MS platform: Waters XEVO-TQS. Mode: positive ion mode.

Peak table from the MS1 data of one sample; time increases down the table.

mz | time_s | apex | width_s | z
304.087 | 203 | 1.9e6 | 20 | -
58.819 | 205 | 3.9e7 | 16 | -
58.755 | 205 | 3.7e7 | 12 | -
59.011 | 205 | 3.6e7 | 16 | -
59.331 | 205 | 2.9e7 | 14 | -
59.844 | 205 | 2.8e7 | 14 | -
58.627 | 205 | 2.6e7 | 14 | -
59.395 | 205 | 2.5e7 | 12 | -
59.779 | 205 | 2.5e7 | 16 | -
60.164 | 205 | 2.4e7 | 16 | -
60.228 | 205 | 2.2e7 | 16 | -
60.292 | 205 | 2.1e7 | 16 | -
59.651 | 205 | 2.1e7 | 16 | -
145.469 | 205 | 2.0e7 | 12 | -
60.356 | 205 | 1.9e7 | 14 | -
179.538 | 205 | 1.4e7 | 14 | -
60.420 | 205 | 1.0e7 | 12 | -
145.533 | 205 | 9.4e6 | 16 | -
144.316 | 205 | 8.6e6 | 14 | -
56.193 | 205 | 8.4e6 | 12 | -
162.376 | 205 | 8.2e6 | 18 | -
181.587 | 205 | 8.2e6 | 14 | -
56.257 | 205 | 6.7e6 | 14 | -
55.616 | 205 | 6.5e6 | 12 | -
179.794 | 205 | 5.0e6 | 24 | -
222.251 | 205 | 4.9e6 | 12 | -
221.995 | 205 | 4.8e6 | 10 | -
222.123 | 205 | 4.6e6 | 10 | -
60.484 | 205 | 3.4e6 | 10 | -
196.957 | 205 | 3.3e6 | 82 | -
83.028 | 205 | 3.3e6 | 10 | -
157.765 | 205 | 2.8e6 | 12 | -
128.819 | 205 | 2.7e6 | 37 | -
147.647 | 205 | 2.5e6 | 14 | -
150.464 | 205 | 2.5e6 | 10 | -
147.967 | 205 | 2.3e6 | 12 | -
240.437 | 207 | 6.2e6 | 10 | -
240.309 | 207 | 5.8e6 | 8 | -
239.861 | 207 | 4.9e6 | 14 | -
239.925 | 207 | 4.8e6 | 12 | -
240.629 | 207 | 4.4e6 | 14 | -
240.373 | 207 | 4.4e6 | 12 | -
239.797 | 207 | 4.3e6 | 10 | -
240.501 | 207 | 4.2e6 | 10 | -
239.989 | 207 | 4.0e6 | 20 | -
164.425 | 207 | 3.8e6 | 14 | -
128.626 | 207 | 3.0e6 | 65 | -
82.708 | 207 | 2.7e6 | 12 | -
337.255 | 207 | 2.4e6 | 12 | -
196.764 | 207 | 2.2e6 | 31 | -
240.245 | 209 | 5.9e6 | 10 | -
240.053 | 209 | 5.2e6 | 10 | -
240.117 | 209 | 4.5e6 | 10 | -
189.016 | 209 | 2.2e6 | 24 | -
196.893 | 209 | 2.2e6 | 31 | -
453.787 | 209 | 1.7e6 | 12 | -
139.706 | 211 | 9.8e6 | 12 | -
139.962 | 211 | 9.5e6 | 14 | -
200.094 | 211 | 2.7e6 | 12 | -
199.774 | 211 | 2.6e6 | 10 | -
140.026 | 213 | 9.6e6 | 12 | -
140.090 | 213 | 9.0e6 | 14 | -
139.898 | 213 | 8.9e6 | 20 | -
140.218 | 213 | 8.4e6 | 12 | -
139.770 | 213 | 7.9e6 | 10 | -
139.834 | 213 | 7.3e6 | 14 | -
140.154 | 213 | 7.2e6 | 12 | -
251.003 | 213 | 3.7e6 | 16 | -
149.632 | 213 | 3.1e6 | 35 | -
140.410 | 213 | 3.0e6 | 10 | -
188.055 | 213 | 2.6e6 | 16 | -
279.690 | 213 | 2.2e6 | 33 | -
199.966 | 213 | 1.8e6 | 8 | -
139.642 | 215 | 7.8e6 | 12 | -
158.213 | 215 | 3.3e6 | 27 | -
187.799 | 215 | 2.7e6 | 29 | -
199.902 | 215 | 2.3e6 | 10 | -
188.183 | 217 | 2.9e6 | 45 | -
452.827 | 217 | 2.8e6 | 12 | -
452.955 | 217 | 2.6e6 | 10 | -
267.460 | 219 | 3.2e6 | 37 | -
187.927 | 219 | 2.0e6 | 14 | -
145.533 | 221 | 7.4e6 | 16 | -
222.059 | 221 | 5.6e6 | 14 | -
58.370 | 221 | 5.1e6 | 12 | -
60.996 | 221 | 4.8e6 | 18 | -
111.335 | 221 | 4.8e6 | 14 | -
58.306 | 221 | 4.1e6 | 10 | -
74.062 | 221 | 3.6e6 | 27 | -
285.325 | 221 | 3.0e6 | 43 | -
197.085 | 221 | 2.9e6 | 43 | -
453.723 | 221 | 2.8e6 | 16 | -
110.695 | 221 | 2.7e6 | 24 | -
129.203 | 221 | 2.6e6 | 18 | -
128.755 | 221 | 2.5e6 | 35 | -
130.163 | 221 | 2.4e6 | 16 | -
128.947 | 221 | 2.4e6 | 29 | -
236.403 | 221 | 2.2e6 | 14 | -
189.528 | 221 | 2.2e6 | 16 | -
251.131 | 221 | 2.1e6 | 16 | -
158.277 | 221 | 1.8e6 | 14 | -
58.947 | 223 | 4.0e7 | 14 | -
58.755 | 223 | 3.4e7 | 16 | -
59.203 | 223 | 3.3e7 | 16 | -
59.331 | 223 | 3.2e7 | 14 | -
60.036 | 223 | 3.0e7 | 14 | -
59.908 | 223 | 2.9e7 | 14 | -
59.972 | 223 | 2.8e7 | 14 | -
59.779 | 223 | 2.5e7 | 14 | -
59.715 | 223 | 2.4e7 | 14 | -
145.469 | 223 | 1.8e7 | 14 | -
147.390 | 223 | 1.6e7 | 14 | -
58.499 | 223 | 1.5e7 | 16 | -
59.523 | 223 | 1.5e7 | 14 | -
59.459 | 223 | 1.3e7 | 14 | -
181.523 | 223 | 1.1e7 | 14 | -
60.420 | 223 | 9.3e6 | 10 | -
58.434 | 223 | 8.9e6 | 18 | -
147.454 | 223 | 8.6e6 | 16 | -
144.316 | 223 | 8.3e6 | 14 | -
55.873 | 223 | 8.3e6 | 14 | -
181.587 | 223 | 8.1e6 | 12 | -
147.519 | 223 | 7.7e6 | 16 | -
55.552 | 223 | 5.0e6 | 12 | -
173.583 | 223 | 4.6e6 | 18 | -
199.390 | 223 | 4.2e6 | 43 | -
222.315 | 223 | 4.0e6 | 10 | -
199.326 | 223 | 3.9e6 | 63 | -
149.696 | 223 | 3.3e6 | 80 | -
164.489 | 223 | 2.7e6 | 33 | -
73.934 | 223 | 2.4e6 | 18 | -
199.518 | 223 | 2.3e6 | 24 | -
184.597 | 223 | 2.0e6 | 16 | -
197.213 | 223 | 1.9e6 | 10 | -
58.819 | 225 | 3.8e7 | 14 | -
59.075 | 225 | 3.6e7 | 14 | -
59.267 | 225 | 3.4e7 | 14 | -
58.691 | 225 | 3.3e7 | 14 | -
145.405 | 225 | 2.8e7 | 16 | -
60.292 | 225 | 2.4e7 | 14 | -
59.395 | 225 | 2.3e7 | 14 | -
179.602 | 225 | 8.5e6 | 14 | -
56.001 | 225 | 7.9e6 | 16 | -
56.193 | 225 | 7.8e6 | 14 | -
56.257 | 225 | 7.5e6 | 16 | -
198.686 | 225 | 5.8e6 | 61 | -
227.502 | 225 | 5.4e6 | 12 | -
222.187 | 225 | 5.4e6 | 12 | -
83.028 | 225 | 5.2e6 | 10 | -
199.134 | 225 | 4.9e6 | 65 | -
222.379 | 225 | 4.6e6 | 8 | -
60.676 | 225 | 4.5e6 | 14 | -
199.454 | 225 | 4.5e6 | 39 | -
221.995 | 225 | 4.4e6 | 10 | -
56.385 | 225 | 4.2e6 | 10 | -
60.484 | 225 | 4.0e6 | 14 | -
453.851 | 225 | 3.9e6 | 24 | -
162.504 | 225 | 3.6e6 | 10 | -
60.612 | 225 | 3.5e6 | 10 | -
83.348 | 225 | 3.4e6 | 12 | -
82.900 | 225 | 3.4e6 | 16 | -
197.277 | 225 | 3.3e6 | 43 | -
188.952 | 225 | 3.0e6 | 45 | -
125.232 | 225 | 2.8e6 | 77 | -
82.708 | 225 | 2.8e6 | 10 | -
138.553 | 225 | 2.6e6 | 53 | -
182.484 | 225 | 2.6e6 | 29 | -
188.311 | 225 | 2.5e6 | 37 | -
147.775 | 225 | 2.3e6 | 20 | -
59.139 | 227 | 3.9e7 | 16 | -
58.883 | 227 | 3.8e7 | 14 | -
59.011 | 227 | 3.8e7 | 14 | -
60.100 | 227 | 2.8e7 | 16 | -
59.844 | 227 | 2.7e7 | 14 | -
58.627 | 227 | 2.7e7 | 14 | -
60.164 | 227 | 2.4e7 | 14 | -
59.651 | 227 | 2.2e7 | 16 | -
58.563 | 227 | 2.0e7 | 14 | -
59.587 | 227 | 2.0e7 | 16 | -
60.356 | 227 | 1.7e7 | 14 | -
179.538 | 227 | 1.3e7 | 16 | -
56.065 | 227 | 8.4e6 | 14 | -
55.809 | 227 | 7.8e6 | 14 | -
55.681 | 227 | 7.8e6 | 14 | -
55.745 | 227 | 7.5e6 | 14 | -
56.321 | 227 | 6.5e6 | 18 | -
178.321 | 227 | 5.6e6 | 10 | -
138.873 | 227 | 5.1e6 | 39 | -
221.803 | 227 | 4.8e6 | 10 | -
222.251 | 227 | 4.7e6 | 12 | -
221.675 | 227 | 4.5e6 | 12 | -
149.824 | 227 | 4.0e6 | 16 | -
221.867 | 227 | 3.9e6 | 12 | -
60.804 | 227 | 3.8e6 | 16 | -
58.242 | 227 | 3.5e6 | 10 | -
158.149 | 227 | 3.4e6 | 31 | -
150.464 | 227 | 2.6e6 | 33 | -
61.317 | 227 | 2.5e6 | 10 | -
118.060 | 227 | 2.4e6 | 14 | -
189.464 | 227 | 2.1e6 | 20 | -
188.440 | 227 | 2.1e6 | 20 | -
453.787 | 227 | 2.0e6 | 12 | -
171.982 | 227 | 1.8e6 | 24 | -
268.420 | 229 | 5.1e6 | 12 | -
158.021 | 229 | 4.7e6 | 41 | -
285.389 | 229 | 3.2e6 | 80 | -
157.957 | 229 | 2.4e6 | 10 | -
200.158 | 231 | 2.1e6 | 29 | -
139.962 | 233 | 9.2e6 | 12 | -
139.898 | 233 | 8.9e6 | 12 | -
139.513 | 233 | 8.4e6 | 12 | -
199.582 | 233 | 2.8e6 | 41 | -
199.710 | 233 | 2.5e6 | 8 | -
199.646 | 233 | 1.9e6 | 14 | -
140.026 | 236 | 9.2e6 | 14 | -
139.834 | 236 | 8.7e6 | 14 | -
139.770 | 236 | 8.2e6 | 16 | -
140.154 | 236 | 7.6e6 | 12 | -
139.642 | 236 | 7.3e6 | 14 | -
140.218 | 236 | 7.2e6 | 12 | -
140.282 | 236 | 6.3e6 | 16 | -
139.706 | 236 | 6.0e6 | 20 | -
140.090 | 238 | 7.6e6 | 16 | -
140.346 | 238 | 4.8e6 | 37 | -
189.272 | 240 | 3.0e6 | 53 | -
128.819 | 242 | 2.3e6 | 22 | -
130.163 | 242 | 1.8e6 | 20 | -
59.715 | 244 | 2.5e7 | 14 | -
58.563 | 244 | 2.3e7 | 14 | -
59.459 | 244 | 1.3e7 | 14 | -
55.745 | 244 | 8.0e6 | 18 | -
221.803 | 244 | 5.7e6 | 10 | -
221.931 | 244 | 5.5e6 | 10 | -
222.251 | 244 | 5.2e6 | 10 | -
61.188 | 244 | 4.4e6 | 73 | -
82.964 | 244 | 4.2e6 | 10 | -
285.517 | 244 | 3.9e6 | 24 | -
60.612 | 244 | 3.6e6 | 33 | -
221.611 | 244 | 3.5e6 | 10 | -
60.484 | 244 | 3.1e6 | 10 | -
61.253 | 244 | 3.0e6 | 37 | -
188.247 | 244 | 3.0e6 | 27 | -
337.063 | 244 | 2.6e6 | 18 | -
147.775 | 244 | 2.3e6 | 12 | -
178.001 | 244 | 2.1e6 | 20 | -
303.895 | 244 | 1.7e6 | 22 | -
59.139 | 246 | 4.0e7 | 14 | -
59.203 | 246 | 3.7e7 | 14 | -
58.819 | 246 | 3.4e7 | 14 | -
58.627 | 246 | 2.7e7 | 14 | -
59.908 | 246 | 2.6e7 | 14 | -
59.651 | 246 | 2.1e7 | 14 | -
59.587 | 246 | 2.0e7 | 14 | -
59.523 | 246 | 1.6e7 | 14 | -
58.499 | 246 | 1.4e7 | 14 | -
56.193 | 246 | 8.2e6 | 14 | -
55.937 | 246 | 8.1e6 | 14 | -
181.587 | 246 | 7.1e6 | 14 | -
56.321 | 246 | 6.3e6 | 14 | -
221.867 | 246 | 5.2e6 | 10 | -
222.315 | 246 | 4.8e6 | 10 | -
55.552 | 246 | 4.8e6 | 14 | -
199.134 | 246 | 4.6e6 | 16 | -
60.868 | 246 | 4.5e6 | 22 | -
270.405 | 246 | 4.1e6 | 18 | -
222.443 | 246 | 3.5e6 | 10 | -
128.562 | 246 | 3.5e6 | 49 | -
60.548 | 246 | 2.6e6 | 14 | -
188.696 | 246 | 2.5e6 | 31 | -
82.708 | 246 | 2.5e6 | 10 | -
184.533 | 246 | 2.3e6 | 10 | -
280.010 | 246 | 2.2e6 | 31 | -
253.052 | 246 | 2.1e6 | 18 | -
73.869 | 246 | 2.1e6 | 14 | -
59.011 | 248 | 3.7e7 | 16 | -
59.267 | 248 | 3.4e7 | 14 | -
58.691 | 248 | 3.1e7 | 14 | -
60.292 | 248 | 2.5e7 | 14 | -
60.228 | 248 | 2.3e7 | 14 | -
59.395 | 248 | 2.2e7 | 14 | -
60.356 | 248 | 1.8e7 | 14 | -
58.434 | 248 | 7.9e6 | 14 | -
55.681 | 248 | 7.5e6 | 14 | -
180.371 | 248 | 7.4e6 | 14 | -
279.498 | 248 | 7.0e6 | 14 | -
144.252 | 248 | 6.2e6 | 18 | -
180.307 | 248 | 6.1e6 | 14 | -
221.995 | 248 | 5.7e6 | 10 | -
58.370 | 248 | 4.9e6 | 14 | -
268.420 | 248 | 4.0e6 | 12 | -
111.399 | 248 | 3.9e6 | 61 | -
178.129 | 248 | 3.7e6 | 27 | -
139.321 | 248 | 3.7e6 | 22 | -
82.900 | 248 | 3.6e6 | 10 | -
83.092 | 248 | 3.4e6 | 10 | -
188.119 | 248 | 3.3e6 | 118 | -
150.080 | 248 | 3.3e6 | 59 | -
144.124 | 248 | 3.3e6 | 37 | -
58.306 | 248 | 3.2e6 | 10 | -
198.622 | 248 | 3.2e6 | 126 | -
189.528 | 248 | 2.9e6 | 12 | -
162.504 | 248 | 2.9e6 | 10 | -
144.060 | 248 | 2.8e6 | 16 | -
129.331 | 248 | 2.7e6 | 27 | -
58.242 | 248 | 2.6e6 | 10 | -
143.996 | 248 | 2.6e6 | 8 | -
221.547 | 248 | 2.5e6 | 10 | -
157.637 | 248 | 2.4e6 | 12 | -
130.227 | 248 | 2.4e6 | 27 | -
171.918 | 248 | 2.2e6 | 20 | -
59.075 | 250 | 4.0e7 | 14 | -
58.883 | 250 | 3.8e7 | 14 | -
58.755 | 250 | 3.4e7 | 16 | -
60.036 | 250 | 3.2e7 | 14 | -
59.331 | 250 | 3.2e7 | 14 | -
59.972 | 250 | 2.8e7 | 14 | -
60.100 | 250 | 2.8e7 | 14 | -
59.779 | 250 | 2.6e7 | 16 | -
60.164 | 250 | 2.6e7 | 14 | -
60.420 | 250 | 1.1e7 | 16 | -
56.001 | 250 | 8.8e6 | 16 | -
145.533 | 250 | 8.4e6 | 14 | -
56.065 | 250 | 7.8e6 | 14 | -
55.809 | 250 | 7.7e6 | 14 | -
144.316 | 250 | 7.7e6 | 14 | -
56.257 | 250 | 6.5e6 | 14 | -
83.156 | 250 | 5.5e6 | 10 | -
83.028 | 250 | 5.0e6 | 16 | -
178.321 | 250 | 4.6e6 | 16 | -
60.740 | 250 | 4.1e6 | 37 | -
56.385 | 250 | 3.7e6 | 16 | -
184.469 | 250 | 3.7e6 | 71 | -
235.314 | 250 | 3.4e6 | 12 | -
61.317 | 250 | 2.9e6 | 12 | -
82.772 | 250 | 2.7e6 | 31 | -
157.957 | 250 | 2.7e6 | 18 | -
82.836 | 250 | 2.5e6 | 14 | -
337.319 | 250 | 2.4e6 | 31 | -
129.075 | 252 | 3.2e6 | 37 | -
199.902 | 252 | 2.8e6 | 14 | -
197.149 | 252 | 2.8e6 | 24 | -
74.190 | 252 | 2.6e6 | 41 | -
268.484 | 252 | 2.4e6 | 22 | -
172.046 | 252 | 1.8e6 | 14 | -
166.859 | 252 | 1.7e6 | 16 | -
139.962 | 256 | 9.0e6 | 14 | -
139.770 | 256 | 7.3e6 | 10 | -
139.706 | 256 | 6.6e6 | 10 | -
140.154 | 256 | 6.5e6 | 16 | -
140.346 | 256 | 3.9e6 | 10 | -
278.538 | 256 | 3.0e6 | 35 | -
172.110 | 256 | 2.8e6 | 35 | -
199.966 | 256 | 2.7e6 | 8 | -
174.287 | 256 | 2.1e6 | 16 | -
139.834 | 258 | 6.8e6 | 14 | -
140.410 | 258 | 3.3e6 | 35 | -
237.940 | 258 | 2.4e6 | 24 | -
139.898 | 260 | 8.6e6 | 16 | -
140.026 | 260 | 8.6e6 | 14 | -
269.445 | 260 | 3.6e6 | 12 | -
285.005 | 260 | 2.4e6 | 35 | -
227.630 | 262 | 3.3e6 | 47 | -
336.935 | 262 | 2.8e6 | 18 | -
127.602 | 262 | 2.4e6 | 8 | -
199.838 | 262 | 2.3e6 | 10 | -
110.695 | 264 | 3.6e6 | 63 | -
199.582 | 264 | 2.6e6 | 16 | -
197.277 | 264 | 2.4e6 | 14 | -
59.139 | 266 | 4.2e7 | 14 | -
58.755 | 266 | 4.1e7 | 14 | -
59.011 | 266 | 4.0e7 | 14 | -
59.267 | 266 | 4.0e7 | 14 | -
58.819 | 266 | 3.8e7 | 14 | -
60.036 | 266 | 2.9e7 | 14 | -
59.779 | 266 | 2.7e7 | 16 | -
59.908 | 266 | 2.6e7 | 16 | -
59.844 | 266 | 2.6e7 | 16 | -
59.715 | 266 | 2.4e7 | 14 | -
60.228 | 266 | 2.3e7 | 16 | -
59.395 | 266 | 2.2e7 | 14 | -
59.587 | 266 | 2.0e7 | 14 | -
178.450 | 266 | 1.2e7 | 82 | -
180.371 | 266 | 7.8e6 | 12 | -
179.922 | 266 | 7.4e6 | 14 | -
180.051 | 266 | 5.8e6 | 18 | -
82.964 | 266 | 5.3e6 | 12 | -
222.251 | 266 | 5.3e6 | 10 | -
222.315 | 266 | 5.3e6 | 10 | -
221.995 | 266 | 5.2e6 | 12 | -
58.306 | 266 | 5.2e6 | 10 | -
55.488 | 266 | 5.0e6 | 10 | -
60.932 | 266 | 5.0e6 | 20 | -
222.059 | 266 | 4.7e6 | 12 | -
83.348 | 266 | 4.5e6 | 10 | -
221.867 | 266 | 4.3e6 | 10 | -
83.220 | 266 | 4.1e6 | 10 | -
189.016 | 266 | 3.7e6 | 69 | -
129.203 | 266 | 3.5e6 | 51 | -
73.741 | 266 | 3.4e6 | 18 | -
149.696 | 266 | 3.2e6 | 12 | -
